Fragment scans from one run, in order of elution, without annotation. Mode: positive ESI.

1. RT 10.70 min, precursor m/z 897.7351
881.7579 Th, 1.00; 841.7983 Th, 0.10

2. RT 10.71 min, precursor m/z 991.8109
991.8047 Th, 0.14; 797.7822 Th, 1.00

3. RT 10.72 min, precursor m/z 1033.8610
1033.8516 Th, 0.58; 839.8257 Th, 1.00; 825.8148 Th, 0.03
797.7805 Th, 0.92; 237.0831 Th, 0.06

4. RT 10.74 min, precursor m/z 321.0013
321.0010 Th, 0.31; 262.9919 Th, 0.03; 262.9781 Th, 0.04
260.9888 Th, 0.11; 242.9732 Th, 0.09; 239.0007 Th, 1.00

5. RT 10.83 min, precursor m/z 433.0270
433.0245 Th, 0.46; 373.0211 Th, 0.03; 372.9213 Th, 0.03
345.0586 Th, 0.08; 328.9354 Th, 0.03; 314.9857 Th, 0.06
303.0120 Th, 0.05; 268.9993 Th, 0.44; 239.0867 Th, 0.10
238.9998 Th, 1.00; 238.0835 Th, 0.03; 237.0843 Th, 0.05
221.0098 Th, 0.05; 217.0191 Th, 0.07; 195.0343 Th, 0.08
186.9959 Th, 0.18; 116.9673 Th, 0.05; 104.9920 Th, 0.08

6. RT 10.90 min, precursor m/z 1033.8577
1033.8600 Th, 0.81; 1000.8029 Th, 0.09; 984.7697 Th, 0.07
871.7750 Th, 0.22; 839.8321 Th, 0.86; 797.7825 Th, 1.00
237.0840 Th, 0.07

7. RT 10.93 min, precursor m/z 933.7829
933.7756 Th, 1.00; 928.5180 Th, 0.02; 874.7780 Th, 0.08
873.7946 Th, 0.06; 873.7655 Th, 0.36; 739.7992 Th, 0.02
658.5760 Th, 0.03; 635.5869 Th, 0.02; 634.6035 Th, 0.03
634.5707 Th, 0.04; 633.5648 Th, 0.06; 632.5679 Th, 0.08
631.5604 Th, 0.03; 605.5366 Th, 0.02; 604.5455 Th, 0.03
59.0669 Th, 0.01

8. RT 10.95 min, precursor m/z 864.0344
853.8456 Th, 1.00; 780.7646 Th, 0.29; 780.7320 Th, 0.09
714.7003 Th, 0.07

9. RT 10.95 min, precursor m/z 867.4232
580.5364 Th, 0.23; 579.5300 Th, 1.00

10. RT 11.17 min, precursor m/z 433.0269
350.9959 Th, 0.03; 345.0612 Th, 0.07; 314.9901 Th, 0.04
303.0067 Th, 0.04; 268.9972 Th, 0.39; 263.0547 Th, 0.03
239.0872 Th, 0.05; 238.9995 Th, 1.00; 238.0884 Th, 0.05
221.0038 Th, 0.10; 217.0210 Th, 0.12; 196.0404 Th, 0.03
195.0358 Th, 0.03; 186.9949 Th, 0.18; 116.9660 Th, 0.04
104.9949 Th, 0.11

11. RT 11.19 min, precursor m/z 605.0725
605.0741 Th, 0.14; 411.0447 Th, 0.97; 217.0171 Th, 1.00

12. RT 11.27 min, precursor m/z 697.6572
697.6537 Th, 1.00; 599.4858 Th, 0.02; 582.5496 Th, 0.05
59.0634 Th, 0.54

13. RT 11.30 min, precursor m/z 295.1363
295.1362 Th, 0.04; 237.0827 Th, 1.00; 195.0354 Th, 0.93
134.9786 Th, 0.06; 116.9679 Th, 0.56

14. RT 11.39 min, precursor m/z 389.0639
389.0635 Th, 0.07; 371.0529 Th, 0.20; 195.0351 Th, 1.00
134.9778 Th, 0.03; 116.9679 Th, 0.33

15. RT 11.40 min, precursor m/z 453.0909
453.0917 Th, 0.28; 259.0636 Th, 1.00; 217.0158 Th, 0.22

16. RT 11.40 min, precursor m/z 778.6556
778.6560 Th, 0.88; 761.6199 Th, 0.32; 743.6179 Th, 1.00
731.5854 Th, 0.12; 725.6030 Th, 0.10; 507.3276 Th, 0.03
491.3386 Th, 0.18; 473.3325 Th, 0.16; 253.0347 Th, 0.03
239.0603 Th, 0.03; 237.0421 Th, 0.08; 227.0336 Th, 0.03
221.0497 Th, 0.13; 209.0050 Th, 0.09

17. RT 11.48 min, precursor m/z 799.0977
799.1012 Th, 0.17; 725.6950 Th, 0.03; 605.0724 Th, 0.31
411.0458 Th, 1.00; 393.0355 Th, 0.04; 217.0175 Th, 0.51

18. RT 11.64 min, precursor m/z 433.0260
433.0215 Th, 0.49; 345.0558 Th, 0.06; 314.9907 Th, 0.05
303.0060 Th, 0.05; 268.9988 Th, 0.35; 238.9992 Th, 1.00
217.0159 Th, 0.11; 195.0323 Th, 0.06; 186.9949 Th, 0.22
104.9925 Th, 0.09

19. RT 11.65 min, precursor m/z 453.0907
453.0920 Th, 0.28; 259.0636 Th, 1.00; 226.9902 Th, 0.03
217.0179 Th, 0.33

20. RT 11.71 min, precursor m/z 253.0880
253.0895 Th, 0.13; 195.0361 Th, 1.00; 134.9787 Th, 0.06
116.9684 Th, 0.75; 59.0633 Th, 0.42

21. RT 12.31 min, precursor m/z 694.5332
694.5302 Th, 0.18; 579.5304 Th, 1.00

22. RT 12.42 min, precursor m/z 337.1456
337.1424 Th, 0.39; 292.9957 Th, 0.03; 279.0928 Th, 1.00
277.0242 Th, 0.04; 268.9974 Th, 0.08; 254.9804 Th, 0.18
250.9483 Th, 0.06; 217.0179 Th, 0.05; 216.9497 Th, 0.05
201.0464 Th, 0.20; 195.0384 Th, 0.04; 186.9956 Th, 0.12
172.9784 Th, 0.04; 143.1174 Th, 0.16; 128.9539 Th, 0.12
104.9926 Th, 0.08; 59.0631 Th, 0.32

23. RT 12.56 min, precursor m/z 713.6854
713.6880 Th, 1.00; 696.4968 Th, 0.01; 677.1479 Th, 0.02
653.4235 Th, 0.01; 653.3080 Th, 0.03; 519.4913 Th, 0.01
519.4745 Th, 0.01; 519.2559 Th, 0.05; 239.0045 Th, 0.01
195.0333 Th, 0.01; 123.1174 Th, 0.02; 59.0660 Th, 0.01

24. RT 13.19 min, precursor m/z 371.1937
371.1975 Th, 0.10; 353.0406 Th, 0.06; 329.0060 Th, 0.34
310.9982 Th, 0.17; 293.0017 Th, 0.03; 268.9497 Th, 0.12
195.0355 Th, 1.00; 184.8558 Th, 0.05; 134.9783 Th, 0.05
129.0550 Th, 0.04; 116.9681 Th, 0.46; 59.0629 Th, 0.23

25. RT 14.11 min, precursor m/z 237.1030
195.0362 Th, 0.78; 152.9889 Th, 0.03; 134.9788 Th, 0.09
116.9686 Th, 1.00; 114.9525 Th, 0.05; 88.9379 Th, 0.06

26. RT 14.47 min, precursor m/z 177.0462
159.9683 Th, 0.05; 159.0827 Th, 0.16; 159.0347 Th, 0.12
158.9968 Th, 0.20; 149.0225 Th, 0.58; 135.9697 Th, 0.15
134.0933 Th, 0.07; 131.0837 Th, 0.08; 121.0290 Th, 0.07
119.0888 Th, 0.13; 118.0877 Th, 0.06; 116.9859 Th, 0.13
116.9674 Th, 0.05; 116.0633 Th, 0.03; 98.9762 Th, 1.00
88.9413 Th, 0.04; 76.9581 Th, 0.06; 71.9534 Th, 0.10
69.0704 Th, 0.03; 65.0406 Th, 0.08; 59.9353 Th, 0.04
59.0719 Th, 0.06; 56.9674 Th, 0.12; 54.9868 Th, 0.07

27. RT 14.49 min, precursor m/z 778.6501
778.6567 Th, 0.77; 761.6252 Th, 0.30; 760.6414 Th, 0.04
743.6190 Th, 1.00; 731.5864 Th, 0.04; 725.6229 Th, 0.04
701.5753 Th, 0.04; 637.5388 Th, 0.03; 507.4457 Th, 0.04
507.3327 Th, 0.05; 491.3328 Th, 0.20; 489.3209 Th, 0.05
479.3058 Th, 0.05; 473.3266 Th, 0.18; 237.0414 Th, 0.09
221.0468 Th, 0.14; 209.0100 Th, 0.03

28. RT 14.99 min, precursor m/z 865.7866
865.7899 Th, 1.00; 807.5978 Th, 0.04; 807.5508 Th, 0.02
805.5928 Th, 0.49; 787.5832 Th, 0.10; 59.0627 Th, 0.08

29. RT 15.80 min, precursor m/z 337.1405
337.1430 Th, 0.39; 293.0015 Th, 0.03; 279.0930 Th, 1.00
277.0255 Th, 0.06; 268.9957 Th, 0.05; 254.9795 Th, 0.11
250.9483 Th, 0.08; 217.0160 Th, 0.04; 216.9508 Th, 0.11
201.0470 Th, 0.19; 195.0355 Th, 0.04; 186.9921 Th, 0.08
143.1176 Th, 0.14; 128.9545 Th, 0.14; 104.9918 Th, 0.03
59.0630 Th, 0.30

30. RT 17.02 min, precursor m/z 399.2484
399.2482 Th, 0.62; 381.3154 Th, 0.04; 381.3051 Th, 0.03
380.9131 Th, 0.04; 356.9763 Th, 0.08; 340.9485 Th, 0.15
339.1527 Th, 0.07; 338.9630 Th, 1.00; 324.9912 Th, 0.08
320.9533 Th, 0.08; 316.9816 Th, 0.04; 311.0599 Th, 0.06
299.1596 Th, 0.14; 274.9727 Th, 0.08; 269.0132 Th, 0.05
256.9630 Th, 0.17; 234.9010 Th, 0.05; 229.0522 Th, 0.03
217.0183 Th, 0.70; 199.0741 Th, 0.09; 187.0111 Th, 0.06
173.0932 Th, 0.03; 128.9544 Th, 0.17; 59.0623 Th, 0.25

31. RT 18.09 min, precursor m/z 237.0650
195.0357 Th, 0.83; 159.0324 Th, 0.04; 158.9964 Th, 0.09
152.9885 Th, 0.03; 134.9786 Th, 0.09; 116.9682 Th, 1.00
114.9521 Th, 0.05; 98.9762 Th, 0.18; 88.9379 Th, 0.06

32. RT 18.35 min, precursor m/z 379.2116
336.9523 Th, 0.03; 319.0014 Th, 0.12; 298.9492 Th, 0.10
276.9607 Th, 0.09; 275.0103 Th, 0.13; 274.9785 Th, 0.10
258.9685 Th, 0.08; 258.9433 Th, 0.17; 256.9985 Th, 0.09
256.9627 Th, 0.28; 232.9651 Th, 0.20; 217.0129 Th, 0.03
216.9517 Th, 0.04; 214.9531 Th, 1.00; 196.9436 Th, 0.05
186.9375 Th, 0.03; 172.9425 Th, 0.14; 154.9320 Th, 0.05
149.0237 Th, 0.10

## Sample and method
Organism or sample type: Mus musculus
Health: control
Material: Retina
Method: positive ion mode
Genotype: db/m control
Data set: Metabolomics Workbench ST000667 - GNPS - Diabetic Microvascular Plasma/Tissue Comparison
